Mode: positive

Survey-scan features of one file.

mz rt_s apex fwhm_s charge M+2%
115.989 43 2.4e1 3 - -
116.988 43 2.0e1 3 - -
105.966 43 1.2e1 4 - -
300.905 44 3.6e1 4 - -
267.933 44 2.5e1 3 - -
113.968 44 2.2e1 4 - -
303.891 44 6.5e0 3 - -
310.892 44 1.5e1 3 - -
1333.371 47 3.4e1 2 - -
690.796 51 1.1e1 4 - -
203.055 53 3.9e1 4 - -
726.959 53 1.8e1 2 - -
143.039 55 1.7e1 7 - -
414.041 56 3.5e1 4 - -
115.038 56 2.6e1 6 - -
1043.373 56 2.5e1 3 - -
561.230 56 3.1e1 2 - -
219.099 56 2.3e1 4 - -
112.051 57 3.9e1 2 - -
337.085 57 3.7e1 4 - -
134.045 57 2.5e1 4 - -
839.128 57 1.7e1 4 - -
157.013 58 2.5e1 10 - -
531.074 59 3.9e1 2 - -
291.018 59 1.2e1 2 - -
463.067 60 1.9e1 6 - -
461.205 60 1.9e1 4 - -
145.048 60 1.7e1 3 - -
174.888 60 1.8e1 4 - -
133.061 62 1.0e1 4 - -
130.965 62 1.0e1 5 - -
363.007 62 2.1e1 4 - -
185.011 63 3.5e1 4 - -
113.965 63 2.2e1 8 - -
128.954 63 1.5e1 3 - -
188.946 63 5.1e0 3 - -
189.040 64 1.4e1 12 - -
202.957 64 1.3e1 3 - -
394.988 64 1.1e1 10 - -
134.047 64 8.1e0 5 - -
